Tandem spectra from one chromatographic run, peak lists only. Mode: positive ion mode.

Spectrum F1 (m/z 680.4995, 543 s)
309.225 <3>
309.282 <100>
310.285 <25>
311.285 <4>
677.413 <10>
678.423 <3>

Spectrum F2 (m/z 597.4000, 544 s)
597.240 <1>
597.401 <100>

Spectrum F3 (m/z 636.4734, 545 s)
309.281 <100>
310.284 <27>
311.292 <7>
390.856 <5>
633.446 <4>
634.461 <5>

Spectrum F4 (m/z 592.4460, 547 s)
73.029 <2>
309.175 <2>
309.280 <100>
310.286 <24>
311.290 <2>
320.866 <2>

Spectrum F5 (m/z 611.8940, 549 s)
87.045 <29>
203.130 <6>
261.174 <3>
311.298 <6>
312.297 <2>
341.203 <3>
417.247 <3>
531.213 <2>
588.390 <7>
588.883 <6>
589.395 <4>
589.897 <3>
592.378 <3>
611.894 <100>

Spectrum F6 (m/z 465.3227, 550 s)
465.236 <11>
465.321 <100>

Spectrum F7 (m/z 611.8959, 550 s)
87.045 <27>
158.963 <2>
184.073 <2>
309.280 <3>
311.296 <11>
319.213 <3>
359.209 <2>
475.286 <2>
559.370 <2>
588.388 <12>
588.891 <4>
589.388 <5>
611.896 <100>

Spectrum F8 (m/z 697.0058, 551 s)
87.045 <17>
117.093 <100>
118.095 <13>
175.134 <92>
186.126 <35>
233.178 <36>
311.296 <78>
312.301 <14>
331.213 <15>

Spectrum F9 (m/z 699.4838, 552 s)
117.092 <9>
175.136 <2>
176.144 <2>
186.125 <2>
215.149 <2>
233.175 <2>
291.222 <2>
311.299 <3>
312.294 <2>
313.200 <1>
371.240 <1>
447.294 <2>
487.338 <2>
545.357 <1>
699.485 <100>

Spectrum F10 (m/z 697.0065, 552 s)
87.046 <12>
117.092 <100>
118.094 <14>
144.068 <12>
157.106 <11>
175.134 <59>
176.135 <13>
186.126 <22>
215.149 <14>
233.177 <44>
234.183 <11>
255.164 <15>
291.219 <16>
309.284 <16>
311.298 <20>
371.247 <11>

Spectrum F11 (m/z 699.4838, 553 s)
115.075 <2>
117.091 <8>
157.103 <1>
175.134 <4>
186.124 <3>
233.178 <2>
244.172 <2>
291.220 <1>
309.283 <1>
311.295 <2>
699.483 <100>

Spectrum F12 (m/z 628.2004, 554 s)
73.048 <8>
91.058 <6>
149.046 <6>
167.057 <7>
223.065 <61>
224.067 <13>
225.045 <22>
267.001 <6>
281.053 <10>
285.012 <36>
286.012 <11>
287.011 <5>
297.083 <7>
299.064 <52>
300.067 <15>
301.061 <8>
303.022 <5>
355.073 <100>
356.074 <36>
357.070 <19>
358.068 <4>
359.031 <28>
360.032 <11>
361.027 <6>
371.104 <23>
372.105 <9>
373.088 <8>
429.092 <9>

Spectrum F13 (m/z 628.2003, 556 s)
73.048 <7>
91.059 <6>
167.057 <9>
223.066 <58>
224.067 <15>
225.045 <32>
226.045 <6>
267.002 <7>
281.053 <7>
285.012 <39>
286.014 <7>
287.012 <8>
297.083 <6>
299.064 <55>
300.065 <18>
301.064 <11>
341.021 <5>
355.073 <100>
356.074 <39>
357.070 <21>
359.030 <26>
360.030 <11>
361.030 <7>
371.102 <17>
372.108 <5>
373.084 <5>
429.091 <8>
430.095 <6>

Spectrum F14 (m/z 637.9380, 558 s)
87.044 <100>
117.093 <17>
145.086 <10>
158.963 <15>
203.128 <22>
226.955 <21>
233.178 <12>
283.267 <16>
309.283 <23>
310.283 <9>
311.294 <10>
617.410 <22>
617.916 <9>
635.152 <19>
636.152 <10>

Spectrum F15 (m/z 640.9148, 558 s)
87.045 <16>
133.090 <3>
184.074 <3>
203.131 <3>
283.266 <4>
311.295 <4>
611.406 <3>
617.411 <11>
617.913 <8>
640.920 <100>

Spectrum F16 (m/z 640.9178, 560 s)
81.033 <3>
87.045 <22>
145.088 <2>
203.129 <8>
311.301 <2>
341.197 <2>
359.212 <2>
417.248 <2>
418.257 <2>
475.295 <3>
591.376 <2>
592.392 <2>
617.419 <8>
617.920 <4>
618.415 <3>
640.919 <100>

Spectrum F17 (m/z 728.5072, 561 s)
87.045 <3>
117.093 <10>
175.136 <5>
186.127 <6>
233.172 <3>
291.223 <3>
311.298 <4>
728.506 <100>

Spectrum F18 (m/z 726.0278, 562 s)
87.045 <16>
115.075 <30>
117.093 <100>
157.107 <19>
175.135 <74>
233.174 <42>
313.200 <16>

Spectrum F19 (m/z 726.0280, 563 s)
87.047 <14>
99.082 <11>
117.092 <100>
118.094 <11>
157.108 <10>
175.134 <57>
186.128 <25>
215.146 <11>
233.177 <40>
291.222 <15>
311.299 <11>
371.243 <13>
389.254 <15>
487.332 <10>
563.371 <9>
679.457 <11>

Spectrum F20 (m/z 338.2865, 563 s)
80.948 <4>
134.098 <32>
139.112 <3>
266.193 <4>
267.197 <9>
338.288 <100>

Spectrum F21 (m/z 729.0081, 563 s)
87.045 <2>
117.093 <9>
118.095 <2>
175.134 <8>
184.077 <2>
186.128 <2>
233.179 <4>
311.303 <2>
389.253 <3>
487.333 <2>
621.427 <2>
679.471 <2>
727.478 <7>
729.009 <100>

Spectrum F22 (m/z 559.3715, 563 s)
158.965 <5>
184.893 <7>
284.817 <6>
536.367 <5>
557.393 <7>
557.443 <17>
559.373 <100>

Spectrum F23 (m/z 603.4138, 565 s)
99.082 <3>
393.298 <4>
600.422 <5>
601.466 <11>
603.418 <100>

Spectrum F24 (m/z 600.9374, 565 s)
90.980 <22>
117.092 <30>
157.124 <48>
226.951 <25>
393.302 <31>
597.405 <26>
599.423 <100>

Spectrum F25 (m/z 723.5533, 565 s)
99.080 <18>
117.092 <100>
157.104 <22>
158.964 <11>
175.137 <41>
186.127 <21>
215.148 <12>
233.178 <38>
291.220 <22>
309.280 <21>
311.295 <27>
313.204 <17>
393.300 <12>
429.282 <11>
447.299 <10>
505.333 <10>
563.379 <10>
720.997 <11>

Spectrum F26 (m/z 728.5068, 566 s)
81.031 <2>
87.047 <2>
99.082 <2>
117.092 <6>
118.096 <2>
157.106 <2>
175.134 <5>
186.129 <3>
203.130 <2>
233.179 <2>
255.159 <2>
311.300 <7>
389.248 <2>
393.303 <3>
447.304 <2>
505.335 <2>
728.507 <100>

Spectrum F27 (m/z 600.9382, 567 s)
133.085 <36>
157.122 <43>
226.955 <26>
344.817 <26>
597.405 <40>
598.415 <35>
599.417 <100>

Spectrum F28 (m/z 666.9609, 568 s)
81.033 <9>
87.045 <100>
117.091 <13>
158.965 <6>
175.138 <7>
184.078 <6>
200.122 <8>
203.129 <30>
226.955 <5>
233.177 <6>
261.174 <11>
291.226 <5>
311.296 <9>
341.195 <9>
359.210 <10>
399.239 <6>
417.250 <12>
457.284 <6>
475.296 <6>
533.338 <7>
646.440 <15>
646.943 <17>
647.438 <6>
649.422 <6>

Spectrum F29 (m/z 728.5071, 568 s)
87.045 <3>
115.075 <3>
117.093 <9>
175.135 <5>
203.132 <3>
233.177 <4>
310.292 <3>
311.298 <3>
389.259 <3>
728.508 <100>

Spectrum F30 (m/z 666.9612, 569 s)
81.032 <6>
87.045 <100>
88.047 <6>
99.080 <5>
117.092 <16>
145.085 <6>
175.133 <6>
200.123 <12>
203.130 <21>
226.955 <4>
233.180 <6>
261.173 <9>
311.296 <3>
319.215 <4>
341.198 <4>
359.204 <4>
399.241 <5>
417.249 <7>
457.278 <3>
475.288 <5>
533.333 <4>
589.364 <3>
591.377 <4>
646.422 <7>
646.447 <7>
646.939 <11>
647.439 <3>
649.425 <4>

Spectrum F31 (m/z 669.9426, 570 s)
81.032 <1>
87.045 <21>
88.047 <2>
145.085 <1>
146.090 <1>
184.075 <1>
184.891 <1>
200.123 <2>
203.128 <4>
258.166 <1>
261.171 <2>
262.874 <1>
341.195 <2>
359.211 <2>
371.246 <1>
399.242 <1>
417.251 <3>
475.291 <2>
487.331 <1>
516.329 <1>
533.334 <2>
591.382 <2>
646.436 <7>
646.937 <5>
647.428 <2>
649.423 <2>
669.940 <100>

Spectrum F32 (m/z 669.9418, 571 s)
81.034 <1>
87.045 <24>
90.978 <1>
99.083 <1>
117.092 <1>
145.089 <2>
200.130 <2>
203.129 <3>
261.172 <1>
341.202 <1>
359.208 <2>
399.240 <2>
417.250 <3>
475.295 <1>
573.372 <1>
597.396 <1>
646.438 <7>
646.939 <6>
647.444 <2>
649.423 <2>
669.943 <100>

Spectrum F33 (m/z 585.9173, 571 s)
157.123 <100>
184.890 <40>
226.956 <21>
233.177 <24>
565.388 <45>
565.896 <26>
582.378 <22>
582.819 <23>
582.880 <44>
583.389 <22>

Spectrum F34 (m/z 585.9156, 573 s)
90.978 <37>
99.080 <48>
157.125 <100>
177.120 <41>
184.891 <33>
252.879 <37>
565.392 <81>
565.893 <43>
582.883 <83>
583.396 <70>

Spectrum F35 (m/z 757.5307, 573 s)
117.093 <19>
175.132 <5>
186.126 <6>
233.180 <6>
757.530 <100>

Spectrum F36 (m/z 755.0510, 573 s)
87.046 <38>
117.092 <100>
175.136 <98>
186.127 <27>
233.179 <36>
291.223 <22>
313.207 <30>

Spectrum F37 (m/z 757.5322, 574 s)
81.032 <3>
87.045 <3>
117.093 <14>
157.109 <2>
175.136 <6>
186.129 <5>
215.152 <2>
233.178 <5>
244.171 <2>
291.222 <3>
313.203 <2>
389.253 <2>
757.533 <100>

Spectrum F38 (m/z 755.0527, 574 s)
59.052 <11>
99.082 <10>
115.077 <11>
117.092 <100>
175.110 <12>
175.136 <78>
186.126 <51>
233.178 <49>
234.179 <12>
244.171 <18>
255.161 <12>
291.219 <28>
313.202 <18>
369.305 <13>
389.257 <13>
429.288 <11>

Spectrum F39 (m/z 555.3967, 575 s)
87.045 <8>
133.088 <12>
158.965 <5>
184.890 <6>
216.928 <12>
226.957 <4>
240.921 <5>
552.647 <6>
553.279 <7>
553.376 <50>
553.860 <11>
555.393 <100>

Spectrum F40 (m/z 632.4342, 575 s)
87.046 <4>
157.124 <9>
158.964 <4>
184.077 <4>
226.955 <11>
629.407 <6>
632.436 <100>

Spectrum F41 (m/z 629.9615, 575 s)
99.082 <57>
157.123 <100>
215.168 <48>
218.922 <45>
355.075 <37>
611.395 <41>
626.453 <46>
627.447 <38>

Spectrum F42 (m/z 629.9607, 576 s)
157.126 <100>
184.897 <26>
627.425 <23>

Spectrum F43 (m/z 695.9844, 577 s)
87.046 <100>
117.092 <13>
145.091 <10>
175.136 <11>
200.125 <13>
203.130 <19>
226.951 <10>
261.174 <12>
309.282 <8>
319.215 <8>
341.201 <9>
417.245 <7>
515.327 <7>
675.459 <10>
675.953 <8>
676.481 <7>
693.455 <7>

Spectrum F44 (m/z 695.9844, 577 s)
81.031 <6>
87.046 <100>
88.046 <8>
117.093 <6>
145.090 <11>
157.123 <3>
175.135 <9>
200.124 <7>
203.132 <24>
204.133 <5>
233.177 <6>
255.161 <7>
261.173 <7>
262.177 <6>
319.216 <4>
341.201 <7>
371.243 <5>
417.250 <7>
418.253 <4>
475.293 <5>
515.320 <5>
533.336 <5>
649.428 <4>
675.460 <11>
675.963 <11>
694.459 <3>

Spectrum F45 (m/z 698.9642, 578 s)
87.045 <17>
88.047 <1>
115.076 <1>
145.086 <2>
200.126 <2>
203.129 <5>
226.955 <2>
261.174 <3>
309.281 <1>
319.219 <2>
341.200 <3>
417.254 <2>
475.296 <1>
533.343 <1>
591.377 <1>
649.417 <2>
675.461 <5>
675.957 <2>
676.962 <1>
698.966 <100>

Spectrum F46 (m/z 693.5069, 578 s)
80.949 <3>
87.045 <100>
99.084 <5>
117.092 <7>
145.085 <9>
175.135 <8>
184.078 <4>
200.125 <7>
203.132 <26>
216.926 <5>
226.958 <7>
229.145 <4>
233.172 <4>
261.174 <11>
341.197 <3>
417.248 <5>
429.295 <4>
475.282 <5>
515.333 <3>
533.338 <3>
675.459 <4>
690.530 <3>
691.367 <3>
691.470 <15>
691.536 <3>

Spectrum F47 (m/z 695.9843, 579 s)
81.033 <7>
87.046 <100>
88.049 <5>
117.092 <11>
145.089 <6>
157.125 <3>
175.135 <10>
200.125 <10>
203.131 <23>
204.133 <3>
226.956 <3>
233.175 <3>
261.174 <5>
291.219 <3>
319.214 <6>
341.202 <6>
359.211 <3>
417.253 <6>
475.299 <5>
533.340 <8>
591.390 <3>
592.394 <3>
649.412 <2>
675.459 <12>
675.961 <8>
676.465 <2>

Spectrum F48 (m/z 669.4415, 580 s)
87.046 <10>
203.132 <5>
226.955 <6>
284.821 <5>
646.434 <4>
667.442 <5>
669.441 <100>

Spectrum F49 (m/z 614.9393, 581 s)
80.952 <17>
87.046 <36>
99.082 <20>
157.125 <100>
216.932 <21>
226.954 <19>
284.821 <23>
362.833 <20>
573.367 <19>
594.421 <39>
594.925 <23>
596.392 <21>
597.408 <20>
611.397 <55>
611.901 <72>
612.408 <78>
612.908 <27>
613.350 <25>
613.433 <67>

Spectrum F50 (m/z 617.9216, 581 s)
157.126 <11>
287.954 <5>
289.945 <5>
291.945 <4>
292.924 <3>
329.962 <5>
331.954 <5>
351.963 <5>
393.976 <12>
395.968 <5>
411.985 <3>
413.982 <8>
415.987 <6>
429.285 <3>
455.996 <9>
476.004 <16>
477.997 <31>
540.014 <69>
541.023 <4>
558.027 <26>
594.413 <7>
594.919 <3>
597.414 <5>
614.410 <3>
615.406 <5>
615.497 <6>
615.594 <7>
617.918 <100>

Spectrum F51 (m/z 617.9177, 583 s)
87.047 <3>
99.080 <5>
115.078 <4>
157.127 <7>
158.965 <3>
269.940 <3>
289.946 <5>
331.957 <7>
333.963 <3>
349.963 <4>
353.962 <4>
393.977 <9>
413.985 <5>
415.976 <7>
455.990 <7>
457.988 <4>
476.004 <15>
477.993 <24>
540.014 <54>
558.024 <24>
594.422 <8>
594.922 <6>
595.424 <3>
597.406 <3>
615.388 <4>
615.429 <9>
615.587 <5>
617.918 <100>

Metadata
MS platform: maXis
Run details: method: C18 reversed-phase UHPLC, positive mode, maXis Impact; run type: blank
Study: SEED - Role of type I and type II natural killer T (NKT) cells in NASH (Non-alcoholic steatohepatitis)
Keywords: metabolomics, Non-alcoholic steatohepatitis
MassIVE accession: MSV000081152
